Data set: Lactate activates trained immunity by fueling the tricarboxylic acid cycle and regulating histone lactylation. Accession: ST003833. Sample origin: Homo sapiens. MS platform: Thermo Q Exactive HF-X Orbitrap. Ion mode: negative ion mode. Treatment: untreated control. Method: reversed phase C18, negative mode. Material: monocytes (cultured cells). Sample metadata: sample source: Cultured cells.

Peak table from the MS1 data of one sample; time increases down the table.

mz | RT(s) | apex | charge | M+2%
337.1559 | 506 | 5.7e3 | - | -
364.1749 | 506 | 4.3e3 | - | -
340.1595 | 507 | 1.3e4 | - | -
298.1852 | 508 | 1.1e4 | - | -
253.1813 | 508 | 1.0e4 | - | -
349.2159 | 508 | 7.8e3 | - | -
323.2042 | 508 | 5.4e3 | - | -
377.2344 | 508 | 4.1e4 | 1 | -
373.2029 | 508 | 3.0e4 | 1 | -
381.2260 | 508 | 1.4e4 | - | -
177.1653 | 508 | 1.0e4 | - | -
393.1839 | 508 | 7.6e3 | - | -
167.0353 | 508 | 6.0e3 | - | -
311.1328 | 508 | 5.9e3 | - | -
295.1833 | 508 | 4.8e3 | - | -
200.9897 | 508 | 1.4e4 | - | -
289.1483 | 508 | 4.5e3 | - | -
344.1544 | 508 | 4.3e3 | - | -
351.1821 | 508 | 3.9e3 | - | -
391.2132 | 509 | 6.4e3 | - | -
339.1819 | 509 | 5.6e3 | - | -
353.2342 | 510 | 1.8e4 | 1 | -
300.9511 | 510 | 1.1e4 | - | -
330.1752 | 510 | 1.1e4 | 1 | -
222.1140 | 510 | 6.0e3 | - | -
341.2123 | 510 | 5.4e3 | - | -
167.0352 | 511 | 5.4e3 | - | -
355.1961 | 511 | 4.7e3 | - | -
373.1971 | 511 | 4.4e3 | - | -
165.9795 | 511 | 3.9e4 | - | -
253.0986 | 511 | 6.9e3 | - | -
379.2308 | 511 | 6.4e3 | - | -
348.1438 | 511 | 6.1e3 | - | -
362.8979 | 511 | 4.5e3 | - | -
286.1486 | 511 | 4.4e3 | - | -
331.1536 | 512 | 1.0e4 | - | -
371.0667 | 512 | 8.8e3 | 1 | -
186.9741 | 512 | 5.3e4 | - | -
265.1812 | 512 | 3.7e4 | 1 | -
322.1490 | 512 | 1.3e4 | - | -
152.9786 | 512 | 1.3e4 | - | -
322.9050 | 512 | 1.2e4 | - | -
305.2128 | 512 | 1.1e4 | 1 | -
398.2193 | 512 | 4.7e3 | - | -
306.1751 | 513 | 1.3e4 | - | -
278.1765 | 513 | 1.1e4 | 1 | -
377.2589 | 513 | 1.0e4 | - | -
232.9635 | 513 | 8.4e3 | - | -
192.9711 | 513 | 7.3e3 | - | -
317.1402 | 513 | 6.0e3 | - | -
197.9637 | 513 | 4.6e3 | - | -
374.1886 | 513 | 4.4e3 | - | -
305.1763 | 513 | 1.4e4 | - | -
200.9896 | 513 | 1.2e4 | - | -
397.2174 | 513 | 5.6e3 | - | -
377.1565 | 513 | 5.1e3 | - | -
290.1402 | 513 | 3.9e3 | - | -
326.1591 | 514 | 3.9e3 | - | -
309.1687 | 515 | 1.5e4 | - | -
352.2172 | 515 | 9.2e3 | - | -
347.2000 | 515 | 3.8e3 | - | -
165.9795 | 515 | 3.8e4 | - | -
244.8884 | 515 | 5.0e3 | - | -
287.0718 | 515 | 4.1e3 | - | -
307.1920 | 515 | 2.2e4 | 1 | -
250.9296 | 515 | 7.0e3 | - | -
275.1656 | 515 | 4.3e3 | - | -
360.2762 | 516 | 5.0e3 | - | -
291.1971 | 516 | 3.0e4 | 1 | -
314.0783 | 516 | 1.7e4 | - | -
200.9897 | 516 | 1.2e4 | - | -
315.1972 | 516 | 9.5e3 | 1 | -
297.0477 | 517 | 9.7e3 | - | -
256.1922 | 517 | 6.3e3 | - | -
260.9584 | 517 | 2.5e4 | - | -
375.2186 | 517 | 2.5e4 | 1 | -
278.9246 | 517 | 9.9e3 | - | -
330.1752 | 517 | 4.0e3 | - | -
315.2548 | 518 | 4.1e4 | 1 | -
180.9736 | 518 | 2.9e4 | - | -
186.9300 | 518 | 2.0e4 | - | -
318.9173 | 518 | 6.2e3 | - | -
368.9390 | 518 | 5.1e3 | - | -
246.9791 | 518 | 4.9e3 | - | -
267.1969 | 518 | 2.4e4 | 1 | -
283.1378 | 518 | 6.6e3 | - | -
311.1846 | 518 | 4.0e3 | - | -
243.1969 | 519 | 5.2e4 | 1 | -
299.2233 | 519 | 1.2e4 | - | -
327.2008 | 519 | 9.7e3 | - | -
275.2020 | 519 | 8.0e3 | - | -
386.2013 | 519 | 4.6e3 | - | -
165.0773 | 519 | 4.5e3 | - | -
183.0667 | 519 | 4.5e3 | - | -
309.2077 | 519 | 3.2e4 | 1 | -
361.2006 | 519 | 1.3e4 | - | -
209.1187 | 519 | 4.5e3 | - | -
229.1813 | 519 | 1.8e4 | - | -
313.1815 | 519 | 4.1e3 | - | -
305.2128 | 520 | 4.1e4 | 1 | -
165.9795 | 520 | 3.9e4 | - | -
270.2079 | 520 | 2.5e4 | 1 | -
210.9372 | 520 | 6.5e3 | - | -
322.1489 | 520 | 5.4e3 | - | -
167.0354 | 520 | 5.1e3 | - | -
349.2004 | 520 | 4.7e3 | - | -
285.2076 | 520 | 2.2e4 | 1 | -
371.2005 | 520 | 1.2e4 | 1 | 48
367.1960 | 520 | 3.9e3 | - | -
363.2161 | 521 | 4.6e4 | 1 | -
277.1815 | 521 | 3.0e4 | 1 | -
331.2053 | 521 | 8.0e3 | - | -
320.1332 | 521 | 3.8e3 | - | -
392.2567 | 522 | 5.7e3 | - | -
377.2598 | 522 | 1.6e4 | - | -
299.1401 | 522 | 5.8e3 | - | -
286.2393 | 522 | 4.6e3 | - | -
306.2081 | 522 | 4.4e3 | - | -
309.1688 | 522 | 3.4e4 | 1 | -
377.2349 | 522 | 1.3e4 | - | -
377.1566 | 522 | 7.8e3 | - | -
326.1592 | 522 | 7.7e3 | - | -
369.2656 | 522 | 5.2e3 | - | -
287.2232 | 523 | 6.6e3 | - | -
321.2078 | 523 | 3.8e3 | - | -
200.9897 | 523 | 1.3e4 | - | -
177.1654 | 523 | 9.1e3 | - | -
231.1394 | 523 | 6.3e3 | - | -
322.1820 | 523 | 3.8e3 | - | -
347.1848 | 524 | 8.0e3 | - | -
247.1707 | 524 | 7.4e3 | - | -
261.1863 | 524 | 6.2e3 | - | -
165.9796 | 525 | 5.5e4 | - | -
378.1753 | 525 | 1.7e4 | 1 | -
381.2296 | 525 | 8.3e3 | - | -
379.2787 | 525 | 4.7e4 | - | -
254.9173 | 525 | 2.5e4 | - | -
289.1815 | 525 | 2.2e4 | 1 | -
328.9462 | 525 | 1.9e4 | - | -
362.2729 | 525 | 1.9e4 | 1 | -
377.2596 | 525 | 1.8e4 | - | -
394.8916 | 525 | 1.6e4 | - | -
344.2623 | 525 | 1.6e4 | 1 | -
352.2440 | 525 | 1.5e4 | - | -
197.1552 | 525 | 1.5e4 | 1 | -
200.9897 | 525 | 1.3e4 | - | -
199.1708 | 525 | 6.1e3 | - | -
353.2344 | 525 | 5.5e3 | - | -
361.2761 | 525 | 5.0e3 | - | -
343.2658 | 525 | 4.3e3 | - | -
354.2414 | 525 | 3.8e3 | - | -
351.2475 | 525 | 3.8e3 | - | -
324.2188 | 526 | 1.5e4 | 1 | -
189.1654 | 526 | 7.8e3 | - | -
360.2762 | 526 | 7.1e3 | - | -
370.2244 | 526 | 6.1e3 | - | -
360.1954 | 526 | 5.7e3 | - | -
245.1915 | 526 | 5.2e3 | - | -
287.1657 | 527 | 4.7e3 | - | -
346.2873 | 527 | 3.9e3 | - | -
377.2851 | 528 | 1.2e4 | - | -
383.2415 | 528 | 9.0e3 | - | -
295.1832 | 528 | 6.4e3 | - | -
239.0777 | 528 | 6.2e3 | - | -
165.9796 | 529 | 4.4e4 | - | -
223.0288 | 529 | 8.2e3 | - | -
325.1485 | 529 | 7.9e3 | - | -
288.1975 | 529 | 4.0e3 | - | -
325.2391 | 529 | 3.2e4 | 1 | -
277.2178 | 529 | 1.0e4 | - | -
380.1905 | 529 | 7.9e3 | - | -
256.2286 | 529 | 5.8e3 | - | -
373.1973 | 529 | 5.2e3 | - | -
355.1956 | 529 | 4.1e3 | - | -
385.2001 | 530 | 3.1e4 | 1 | -
329.1896 | 530 | 1.3e4 | - | -
351.1718 | 530 | 5.5e3 | - | -
331.1867 | 530 | 4.0e3 | - | -
361.2006 | 531 | 5.4e4 | 1 | -
300.2008 | 531 | 2.4e4 | 1 | -
368.1886 | 531 | 7.9e3 | - | -
391.1956 | 531 | 7.3e3 | - | -
185.0936 | 531 | 4.1e3 | - | -
295.1831 | 531 | 3.8e3 | - | -
311.2234 | 532 | 2.4e4 | 1 | -
301.1814 | 532 | 1.9e4 | 1 | -
200.9897 | 532 | 1.2e4 | - | -
384.9358 | 532 | 6.5e3 | - | -
206.9867 | 532 | 4.0e3 | - | -
245.1550 | 532 | 3.8e3 | - | -
339.2549 | 532 | 5.8e4 | 1 | -
267.1967 | 532 | 3.5e4 | - | -
332.1908 | 532 | 1.8e4 | 1 | -
390.8926 | 532 | 4.4e3 | - | -
327.2007 | 533 | 5.3e4 | 1 | -
377.2592 | 533 | 2.3e4 | - | -
387.2157 | 533 | 2.0e4 | - | -
334.2606 | 533 | 1.1e4 | - | -
371.1850 | 533 | 5.9e3 | - | -
302.2213 | 533 | 3.9e3 | - | -
345.1691 | 534 | 1.5e4 | 1 | -
362.1596 | 534 | 6.7e3 | - | -
335.1847 | 535 | 4.5e4 | - | -
352.1748 | 535 | 9.2e3 | - | -
325.1557 | 535 | 7.4e3 | - | -
375.2009 | 535 | 2.1e4 | 1 | -
350.1262 | 535 | 2.0e4 | - | -
266.1479 | 535 | 1.7e4 | - | -
323.1072 | 535 | 1.4e4 | - | -
293.2034 | 535 | 1.0e4 | - | -
170.0940 | 535 | 4.1e3 | - | -
380.2061 | 536 | 5.2e4 | 1 | -
395.2001 | 536 | 3.2e4 | 1 | 36
338.2389 | 536 | 2.3e4 | - | -
395.1533 | 536 | 1.2e4 | - | -
298.2354 | 536 | 1.1e4 | - | -
385.1246 | 536 | 9.8e3 | - | -
294.8828 | 536 | 8.7e3 | - | -
195.1395 | 536 | 6.4e3 | - | -
379.1901 | 537 | 8.3e3 | - | -
347.2426 | 537 | 8.0e3 | - | -
309.1537 | 537 | 6.1e3 | - | -
382.1311 | 537 | 5.8e3 | - | -
355.1122 | 537 | 5.7e3 | - | -
295.5718 | 537 | 4.7e3 | - | -
373.2059 | 537 | 4.3e3 | - | -
169.0512 | 537 | 4.1e3 | - | -
365.1414 | 538 | 3.1e4 | - | -
167.0354 | 538 | 5.6e3 | - | -
313.2391 | 538 | 2.0e4 | 1 | -
287.2234 | 538 | 8.3e3 | - | -
285.1866 | 538 | 7.9e3 | - | -
315.1975 | 538 | 5.4e3 | - | -
383.2215 | 538 | 5.3e3 | - | -
307.2285 | 540 | 4.1e4 | 1 | -
295.1837 | 540 | 6.1e3 | - | -
299.2384 | 540 | 4.4e3 | - | -
337.2393 | 540 | 4.5e4 | 1 | -
219.1394 | 540 | 1.2e4 | - | -
331.1922 | 540 | 4.0e3 | - | -
261.1500 | 540 | 4.0e3 | - | -
311.1847 | 541 | 5.5e4 | 1 | -
319.2397 | 541 | 2.0e4 | - | -
351.2008 | 541 | 1.5e4 | 1 | -
379.1721 | 541 | 1.3e4 | - | -
328.1750 | 541 | 1.2e4 | - | -
167.0350 | 541 | 5.2e3 | - | -
223.0288 | 541 | 5.2e3 | - | -
245.1550 | 541 | 4.3e3 | - | -
366.1446 | 541 | 4.3e3 | - | -
381.2292 | 542 | 5.1e4 | 1 | -
371.2005 | 542 | 1.7e4 | 1 | 37
241.1814 | 542 | 2.1e4 | 1 | -
387.2548 | 542 | 8.8e3 | - | -
235.1707 | 542 | 7.7e3 | - | -
332.1909 | 542 | 4.5e3 | - | -
331.2286 | 543 | 1.5e4 | - | -
395.1816 | 543 | 5.1e3 | - | -
327.2006 | 543 | 3.9e3 | - | -
393.1844 | 543 | 1.7e4 | - | -
247.1708 | 544 | 2.6e4 | - | -
373.0463 | 544 | 1.6e4 | - | -
167.1083 | 544 | 9.4e3 | - | -
225.1864 | 544 | 6.0e3 | - | -
322.2064 | 544 | 5.6e3 | - | -
288.9415 | 544 | 4.8e3 | - | -
318.9174 | 544 | 4.2e3 | - | -
367.2588 | 544 | 4.0e3 | - | -
384.8624 | 544 | 3.8e3 | - | -
379.2052 | 545 | 4.3e4 | - | -
168.9492 | 545 | 3.4e4 | - | -
387.2352 | 545 | 2.9e4 | 1 | -
205.1238 | 545 | 1.5e4 | - | -
297.2232 | 545 | 1.3e4 | - | -
281.2280 | 545 | 1.2e4 | - | -
381.2020 | 545 | 1.2e4 | 1 | -
389.2703 | 545 | 8.3e3 | - | -
386.2391 | 545 | 7.8e3 | - | -
234.1266 | 545 | 6.5e3 | - | -
334.2062 | 545 | 6.5e3 | - | -
167.0354 | 545 | 6.5e3 | - | -
377.2999 | 545 | 4.4e3 | - | -
291.1582 | 545 | 1.6e4 | - | -
381.2240 | 545 | 8.6e3 | - | -
285.2189 | 545 | 6.8e3 | - | -
320.2409 | 546 | 1.2e4 | - | -
299.2508 | 546 | 7.2e3 | - | -
341.2510 | 546 | 4.0e3 | - | -
257.2280 | 547 | 8.8e3 | - | -
318.8401 | 547 | 8.6e3 | - | -
320.8093 | 547 | 7.7e3 | - | -
377.2597 | 547 | 3.5e4 | - | -
179.1082 | 547 | 2.6e4 | - | -
362.2389 | 547 | 1.4e4 | - | -
367.2140 | 547 | 1.3e4 | - | -
208.1109 | 547 | 7.8e3 | - | -
320.2175 | 547 | 7.6e3 | - | -
295.1830 | 547 | 6.5e3 | - | -
397.2061 | 547 | 4.5e3 | - | -
317.6656 | 547 | 3.8e3 | - | -
339.3277 | 548 | 1.1e4 | - | -
317.1807 | 548 | 7.4e3 | - | -
302.2166 | 549 | 5.3e3 | - | -
211.1708 | 549 | 4.0e3 | - | -
351.2009 | 549 | 9.7e3 | - | -
331.2054 | 549 | 5.8e3 | - | -
200.9896 | 550 | 9.3e3 | - | -
154.0514 | 550 | 6.0e3 | - | -
318.9174 | 550 | 4.6e3 | - | -
363.2163 | 550 | 2.2e4 | 1 | -
377.1629 | 550 | 2.2e4 | - | -
323.1692 | 550 | 1.4e4 | - | -
166.0409 | 550 | 1.4e4 | 1 | -
378.2615 | 550 | 9.5e3 | - | -
341.1799 | 550 | 8.8e3 | - | -
151.0616 | 550 | 8.2e3 | - | -
210.9372 | 550 | 6.6e3 | - | -
167.0382 | 550 | 6.0e3 | - | -
377.2386 | 550 | 5.6e3 | - | -
274.9742 | 550 | 4.5e3 | - | -
362.9419 | 550 | 4.4e3 | - | -
250.9296 | 550 | 4.2e3 | - | -
323.2597 | 551 | 8.6e3 | - | -
167.0354 | 551 | 5.2e3 | - | -
382.2059 | 551 | 4.5e3 | - | -
334.2066 | 552 | 5.4e4 | 1 | -
345.2358 | 552 | 3.6e4 | - | -
325.2179 | 552 | 2.6e4 | 1 | -
379.2051 | 552 | 2.1e4 | - | -
234.1503 | 552 | 1.7e4 | - | -
267.1580 | 552 | 1.3e4 | - | -
281.2280 | 552 | 1.2e4 | - | -
343.2411 | 552 | 1.0e4 | - | -
343.2189 | 552 | 8.3e3 | - | -
381.2018 | 552 | 6.6e3 | - | -
377.1428 | 552 | 4.0e3 | - | -
395.2001 | 553 | 5.6e4 | 1 | 27
321.1749 | 553 | 1.9e4 | 1 | -
279.1640 | 553 | 1.5e4 | - | -
329.2704 | 553 | 4.0e3 | - | -
183.0106 | 553 | 1.0e4 | - | -
330.1352 | 553 | 6.6e3 | - | -
331.2285 | 553 | 5.0e3 | - | -
365.2321 | 554 | 3.4e4 | 1 | -
369.1285 | 554 | 1.7e4 | 1 | 40
396.1467 | 554 | 1.3e4 | - | -
392.2568 | 554 | 1.1e4 | - | -
348.2763 | 554 | 9.6e3 | - | -
361.2008 | 554 | 4.8e3 | - | -
306.2162 | 554 | 4.1e3 | - | -
377.2301 | 555 | 1.2e4 | 1 | -
377.3126 | 555 | 6.7e3 | - | -
377.3078 | 555 | 5.3e3 | - | -
237.1865 | 555 | 4.5e3 | - | -
377.2018 | 555 | 4.3e3 | - | -
161.0460 | 555 | 3.7e4 | - | -
365.2706 | 555 | 1.4e4 | 1 | 16
327.2546 | 555 | 1.2e4 | - | -
285.2440 | 555 | 9.5e3 | - | -
251.2020 | 555 | 6.9e3 | - | -
343.2861 | 555 | 4.5e3 | - | -
389.2312 | 555 | 5.1e4 | 1 | -
275.1691 | 555 | 1.8e4 | 1 | -
384.2220 | 555 | 1.3e4 | - | -
354.1908 | 555 | 7.2e3 | - | -
284.2237 | 555 | 6.9e3 | - | -
282.0364 | 555 | 6.0e3 | - | -
362.2429 | 555 | 5.1e3 | - | -
214.0490 | 555 | 4.7e3 | - | -
357.2212 | 555 | 4.6e3 | - | -
337.2005 | 556 | 4.1e4 | 1 | -
273.1864 | 556 | 8.2e3 | - | -
327.1643 | 556 | 7.6e3 | - | -
327.1715 | 557 | 4.4e3 | - | -
385.1999 | 557 | 2.3e4 | 1 | -
174.9203 | 557 | 4.0e3 | - | -
377.1878 | 558 | 8.0e3 | - | -
333.2443 | 558 | 5.2e3 | - | -
301.2180 | 558 | 5.8e4 | 1 | -
168.9493 | 558 | 4.5e4 | - | -
328.2369 | 558 | 6.9e3 | - | -
377.2594 | 559 | 5.4e4 | - | -
220.9660 | 559 | 4.3e4 | - | -
316.9486 | 559 | 3.9e4 | - | -
393.2684 | 559 | 3.4e4 | 1 | -
345.2837 | 559 | 2.3e4 | 1 | -
375.2756 | 559 | 2.3e4 | 1 | -
255.1970 | 559 | 2.2e4 | - | -
205.1966 | 559 | 1.0e4 | - | -
306.9198 | 559 | 7.9e3 | - | -
389.2901 | 559 | 7.2e3 | - | -
385.1617 | 559 | 5.2e3 | - | -
170.9448 | 559 | 5.2e3 | - | -
391.2736 | 559 | 4.5e3 | - | -
164.9480 | 559 | 4.5e3 | - | -
368.9393 | 559 | 3.8e3 | - | -
180.9736 | 560 | 4.3e4 | - | -
288.9535 | 560 | 4.2e4 | 1 | -
161.0460 | 560 | 4.0e4 | - | -
356.9412 | 560 | 2.4e4 | - | -
